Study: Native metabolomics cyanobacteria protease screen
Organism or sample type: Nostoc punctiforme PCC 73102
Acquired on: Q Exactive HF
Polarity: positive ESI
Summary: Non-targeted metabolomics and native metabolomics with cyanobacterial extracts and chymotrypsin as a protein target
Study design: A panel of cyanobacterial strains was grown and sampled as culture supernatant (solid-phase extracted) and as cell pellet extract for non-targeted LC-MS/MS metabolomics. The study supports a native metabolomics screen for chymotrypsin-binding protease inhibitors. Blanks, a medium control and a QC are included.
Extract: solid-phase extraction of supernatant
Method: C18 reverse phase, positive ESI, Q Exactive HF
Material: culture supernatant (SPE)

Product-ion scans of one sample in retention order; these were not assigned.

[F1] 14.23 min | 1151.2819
(91.0578, 136)|(167.0559, 50)|(217.1100, 116)|(225.0433, 46)|(285.0111, 78)|(286.0120, 53)|(287.0078, 49)|(299.0635, 89)|(300.0641, 51)|(301.0601, 53)|(303.3318, 54)|(355.0708, 61)|(356.0719, 39)|(357.0701, 80)|(358.0692, 39)|(360.0277, 43)|(361.0297, 67)|(1151.2828, 999).

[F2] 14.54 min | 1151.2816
(91.0579, 194)|(127.9166, 57)|(167.0554, 85)|(225.0427, 89)|(285.0098, 105)|(286.0085, 48)|(287.0072, 67)|(299.0621, 86)|(300.0644, 63)|(301.0614, 82)|(355.0669, 64)|(356.0688, 60)|(357.0673, 39)|(358.0707, 62)|(359.0247, 48)|(360.0315, 45)|(361.0264, 79)|(1151.2809, 999).

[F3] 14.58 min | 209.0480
(50.2529, 559)|(51.3860, 489)|(70.2883, 707)|(80.3465, 601)|(203.9384, 999).

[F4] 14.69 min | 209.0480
(84.9310, 596)|(147.9038, 618)|(202.0652, 546)|(209.0469, 999).

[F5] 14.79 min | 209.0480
(51.9950, 395)|(57.0231, 330)|(209.0473, 999).

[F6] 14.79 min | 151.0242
(78.0543, 326)|(95.0855, 669)|(100.0248, 828)|(109.0649, 688)|(128.0194, 779)|(151.0242, 999).

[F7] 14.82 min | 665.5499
(57.0706, 104)|(74.0970, 999)|(303.3296, 121)|(321.2776, 39)|(610.8591, 37).

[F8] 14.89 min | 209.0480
(149.1325, 537)|(203.9382, 622)|(209.0471, 999).

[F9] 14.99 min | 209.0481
(53.6502, 359)|(60.2277, 394)|(63.9860, 374)|(65.7105, 375)|(155.7161, 373)|(209.0468, 999).

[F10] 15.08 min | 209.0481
(74.0501, 322)|(93.0706, 336)|(99.1331, 317)|(191.1438, 345)|(203.9378, 710)|(209.0480, 999).

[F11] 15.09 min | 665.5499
(57.0706, 118)|(59.9253, 33)|(74.0970, 999)|(111.9887, 31)|(217.7700, 106)|(217.7966, 69)|(303.3195, 47).

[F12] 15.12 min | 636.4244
(101.9802, 34)|(217.0512, 171)|(217.9870, 30)|(225.1789, 36)|(303.3417, 53)|(307.7289, 34)|(351.6575, 31)|(396.2125, 155)|(636.4251, 999).

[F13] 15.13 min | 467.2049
(62.9823, 356)|(198.9650, 900)|(242.9543, 467)|(311.0900, 465)|(342.7005, 59)|(355.0802, 743)|(418.7855, 62)|(467.2054, 999).

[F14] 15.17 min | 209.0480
(149.0302, 857)|(209.0480, 999).

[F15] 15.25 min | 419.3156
(54.9924, 46)|(57.0706, 377)|(71.0862, 999)|(85.1018, 461)|(149.0235, 890)|(303.3182, 75)|(304.0347, 54).

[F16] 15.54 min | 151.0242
(52.0448, 349)|(81.0703, 479)|(86.0683, 309)|(95.0855, 405)|(100.0249, 412)|(109.0652, 354)|(109.9037, 467)|(128.0196, 999)|(146.0299, 544)|(151.0248, 999).

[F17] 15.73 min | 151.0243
(67.0550, 211)|(95.0496, 274)|(95.0854, 221)|(109.0650, 477)|(117.9664, 378)|(128.0194, 549)|(151.0247, 999).

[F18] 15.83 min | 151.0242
(68.9830, 456)|(69.9779, 318)|(81.0708, 383)|(87.0918, 508)|(95.0860, 480)|(100.0247, 484)|(109.1016, 579)|(117.9665, 460)|(118.0351, 377)|(123.9645, 387)|(128.0197, 754)|(151.0244, 999).

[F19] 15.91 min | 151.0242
(81.0705, 320)|(95.0861, 311)|(109.0645, 299)|(117.9660, 706)|(122.0827, 263)|(123.0803, 344)|(128.0195, 562)|(151.0245, 999).

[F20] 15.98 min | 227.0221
(69.0704, 456)|(86.0967, 999)|(154.0873, 299).

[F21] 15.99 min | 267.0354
(73.0474, 999)|(76.9444, 77)|(91.0579, 888)|(139.9002, 74)|(227.0211, 82)|(229.0016, 373)|(240.9473, 158)|(251.0036, 104)|(252.9823, 238)|(265.0195, 265).

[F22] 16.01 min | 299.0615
(73.0472, 79)|(91.0579, 132)|(111.9508, 54)|(221.1336, 130)|(257.1085, 50)|(260.9699, 58)|(261.2386, 49)|(276.7621, 53)|(283.0291, 244)|(285.0272, 150)|(299.0613, 999).

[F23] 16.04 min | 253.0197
(57.0704, 383)|(73.0473, 746)|(91.0577, 999)|(141.0540, 412)|(179.1063, 359)|(190.0197, 230)|(197.1169, 655)|(229.0007, 500)|(236.1578, 193)|(240.2437, 196).

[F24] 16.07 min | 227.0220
(69.0707, 437)|(86.0969, 407)|(113.9639, 334)|(121.0118, 292)|(227.0212, 999).

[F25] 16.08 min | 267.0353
(73.0474, 999)|(75.0272, 42)|(91.0579, 944)|(211.0276, 66)|(221.0295, 35)|(223.0272, 37)|(225.0435, 55)|(227.0234, 144)|(229.0018, 429)|(229.0270, 31)|(240.9483, 44)|(247.0122, 69)|(248.9901, 37)|(250.9718, 37)|(251.0039, 79)|(252.9835, 303)|(265.0199, 215)|(267.0351, 230).

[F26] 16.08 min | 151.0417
(81.0703, 999)|(84.9849, 309)|(88.9673, 358)|(93.0550, 522)|(95.0500, 625)|(95.0860, 753)|(109.0648, 964)|(109.1009, 508)|(123.0802, 736)|(123.1167, 361)|(125.9236, 330)|(131.9535, 739)|(151.0410, 804).

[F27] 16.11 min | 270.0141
(66.0385, 392)|(155.0853, 345)|(179.8317, 379)|(221.1464, 999).

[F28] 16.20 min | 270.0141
(58.8023, 636)|(73.0475, 999)|(99.6267, 692)|(99.6359, 787)|(196.8198, 680).

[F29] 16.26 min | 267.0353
(73.0474, 999)|(74.0976, 30)|(91.0579, 992)|(211.0280, 58)|(225.0432, 71)|(227.0219, 112)|(229.0013, 428)|(240.9461, 54)|(247.0131, 70)|(248.9880, 47)|(250.9702, 50)|(251.0045, 72)|(252.9830, 287)|(254.9619, 32)|(265.0195, 248)|(267.0360, 236).

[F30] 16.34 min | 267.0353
(73.0474, 999)|(75.0271, 33)|(91.0579, 885)|(210.9921, 32)|(211.0271, 46)|(225.0429, 59)|(227.0222, 113)|(229.0018, 376)|(240.9479, 53)|(247.0127, 67)|(248.9897, 36)|(250.9669, 38)|(251.0052, 66)|(252.9826, 261)|(253.9563, 34)|(265.0197, 212)|(267.0352, 212).

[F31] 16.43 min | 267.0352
(73.0474, 970)|(91.0578, 999)|(93.0373, 33)|(211.0274, 69)|(225.0426, 65)|(227.0231, 106)|(229.0014, 385)|(240.9482, 35)|(247.0117, 56)|(248.9879, 56)|(251.0033, 65)|(252.9833, 358)|(265.0189, 227)|(267.0350, 208).

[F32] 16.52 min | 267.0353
(73.0474, 960)|(91.0578, 999)|(93.0374, 31)|(211.0271, 73)|(225.0426, 57)|(227.0218, 118)|(229.0010, 355)|(240.9470, 54)|(247.0126, 89)|(250.9714, 34)|(251.0040, 88)|(252.9829, 284)|(265.0204, 224)|(267.0352, 196).

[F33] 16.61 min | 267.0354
(61.0116, 36)|(73.0474, 999)|(75.0272, 32)|(91.0579, 997)|(211.0281, 64)|(225.0432, 62)|(227.0222, 106)|(229.0012, 354)|(240.9491, 50)|(247.0122, 87)|(250.9678, 41)|(251.0043, 73)|(252.9833, 291)|(265.0193, 223)|(267.0355, 195).

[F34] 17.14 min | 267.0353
(73.0474, 976)|(75.0272, 34)|(91.0579, 999)|(192.9831, 31)|(211.0286, 56)|(222.8668, 46)|(225.0437, 72)|(227.0218, 113)|(229.0015, 353)|(240.9477, 55)|(247.0116, 73)|(250.9704, 43)|(251.0051, 78)|(252.9833, 264)|(254.9625, 33)|(265.0201, 225)|(267.0357, 246).

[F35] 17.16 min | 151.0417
(74.9518, 416)|(75.0442, 557)|(81.0704, 718)|(93.0371, 445)|(93.0549, 525)|(95.0498, 480)|(95.0857, 972)|(100.9357, 391)|(105.0702, 641)|(109.0651, 679)|(109.1013, 717)|(110.9367, 338)|(151.0415, 999).

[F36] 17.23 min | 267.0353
(73.0474, 975)|(91.0579, 999)|(211.0277, 61)|(225.0421, 74)|(227.0226, 127)|(229.0013, 411)|(240.9463, 69)|(247.0105, 72)|(248.9895, 44)|(250.9698, 41)|(251.0047, 65)|(252.9833, 283)|(254.9625, 40)|(265.0197, 221)|(267.0354, 210).

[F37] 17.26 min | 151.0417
(75.0269, 294)|(75.0442, 313)|(77.0236, 262)|(81.0706, 438)|(91.0581, 368)|(93.0372, 339)|(93.0551, 614)|(95.0499, 260)|(95.0859, 503)|(105.0707, 353)|(109.0652, 596)|(109.1013, 356)|(123.0811, 329)|(151.0418, 999).

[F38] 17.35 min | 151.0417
(69.9391, 218)|(73.0474, 541)|(75.0442, 313)|(81.0705, 436)|(91.0576, 385)|(93.0367, 344)|(93.0546, 707)|(95.0339, 239)|(95.0858, 618)|(105.0704, 353)|(109.0652, 537)|(109.1016, 437)|(123.0803, 412)|(151.0418, 999).

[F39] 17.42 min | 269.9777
(73.0471, 46)|(91.0575, 47)|(224.2830, 39)|(255.9601, 44)|(267.9969, 34)|(269.9765, 999).

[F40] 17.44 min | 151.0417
(68.9259, 195)|(73.0475, 410)|(75.0269, 284)|(75.0443, 265)|(77.1095, 208)|(79.9758, 176)|(81.0706, 464)|(93.0369, 292)|(93.0546, 503)|(95.0497, 238)|(95.0860, 482)|(109.0650, 493)|(109.1020, 275)|(123.0812, 188)|(151.0422, 999).

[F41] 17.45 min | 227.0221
(54.4439, 182)|(100.4536, 202)|(128.4969, 251)|(217.9923, 999).

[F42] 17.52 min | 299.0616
(73.0472, 197)|(91.0576, 313)|(165.0460, 169)|(268.9971, 449)|(285.0290, 999).

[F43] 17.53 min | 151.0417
(67.0552, 197)|(73.0475, 357)|(75.0443, 306)|(81.0705, 498)|(91.0578, 429)|(93.0551, 371)|(93.0705, 284)|(95.0343, 254)|(95.0862, 664)|(109.0652, 400)|(109.1018, 433)|(123.0806, 254)|(151.0420, 999).

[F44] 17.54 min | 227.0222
(69.0704, 371)|(189.1702, 268)|(217.9738, 441)|(217.9994, 999).

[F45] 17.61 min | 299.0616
(55.6483, 106)|(59.6954, 110)|(73.0474, 170)|(97.1762, 129)|(103.8320, 109)|(137.7858, 122)|(218.5502, 501)|(269.0002, 243)|(285.0282, 999).

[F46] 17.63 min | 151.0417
(67.0547, 250)|(73.0473, 412)|(75.0269, 326)|(75.0442, 396)|(77.0235, 240)|(79.0550, 211)|(81.0707, 393)|(91.0577, 215)|(93.0368, 284)|(93.0546, 385)|(95.0336, 229)|(95.0495, 320)|(95.0859, 719)|(109.0650, 551)|(109.1018, 435)|(123.0805, 249)|(151.0410, 999).

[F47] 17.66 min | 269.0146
(73.0474, 999)|(75.0436, 326)|(91.0578, 888)|(93.0539, 316)|(93.0600, 83)|(221.1652, 203)|(228.9988, 244)|(229.9996, 104)|(230.9967, 236)|(252.9989, 95)|(253.9516, 95)|(254.9566, 420)|(266.9947, 687).

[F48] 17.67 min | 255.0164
(57.9937, 172)|(73.0475, 999)|(75.0436, 201)|(83.9490, 212)|(91.0577, 775)|(93.0545, 384)|(224.2839, 426)|(230.9987, 680)|(250.9901, 215)|(255.0184, 235).

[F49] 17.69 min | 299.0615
(73.0474, 202)|(86.0245, 140)|(91.0578, 231)|(103.9102, 156)|(116.9577, 138)|(138.9664, 169)|(220.2341, 520)|(227.0410, 182)|(232.0794, 155)|(278.0281, 158)|(285.0276, 999)|(299.0624, 328).

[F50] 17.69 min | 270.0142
(73.0472, 999)|(83.0916, 430)|(91.0571, 736)|(92.0567, 501)|(102.9976, 464)|(168.9134, 421)|(231.9974, 583)|(255.9606, 676)|(267.9964, 826).

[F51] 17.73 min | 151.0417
(52.0662, 219)|(67.0549, 439)|(73.0474, 511)|(75.0442, 442)|(77.0237, 353)|(81.0705, 374)|(91.0578, 401)|(93.0369, 212)|(93.0542, 459)|(95.0858, 765)|(109.0649, 538)|(109.1015, 425)|(123.0794, 293)|(151.0415, 999).

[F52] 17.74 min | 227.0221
(52.5687, 589)|(54.0442, 446)|(135.9169, 489)|(142.5505, 511)|(160.6293, 440)|(222.5589, 999).

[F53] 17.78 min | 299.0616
(50.0226, 144)|(73.0473, 254)|(91.0575, 164)|(111.1019, 150)|(222.2108, 144)|(227.0426, 184)|(268.9978, 300)|(283.0513, 216)|(285.0284, 999).

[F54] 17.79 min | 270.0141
(73.0470, 752)|(91.0574, 547)|(104.1288, 307)|(255.9606, 429)|(267.9978, 999).

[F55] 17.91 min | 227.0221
(71.3924, 417)|(75.5691, 500)|(109.7989, 427)|(153.4830, 536)|(158.2568, 419)|(221.3747, 999).

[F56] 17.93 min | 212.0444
(80.9712, 489)|(169.1833, 495)|(212.0459, 999).

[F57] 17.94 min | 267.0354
(73.0474, 999)|(75.0274, 37)|(91.0579, 956)|(211.0270, 60)|(225.0425, 67)|(227.0226, 122)|(229.0014, 338)|(240.9472, 77)|(247.0126, 56)|(248.9914, 38)|(250.9702, 38)|(251.0046, 80)|(252.9831, 256)|(265.0199, 200)|(267.0354, 200).

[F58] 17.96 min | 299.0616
(73.0474, 224)|(91.0579, 292)|(114.8984, 149)|(114.9620, 129)|(143.9124, 127)|(220.7461, 148)|(222.8682, 210)|(268.9975, 324)|(283.0482, 166)|(285.0289, 999)|(286.0078, 147).

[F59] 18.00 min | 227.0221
(57.7115, 269)|(74.7606, 254)|(92.3845, 253)|(114.9602, 282)|(219.5288, 269)|(219.7340, 999).
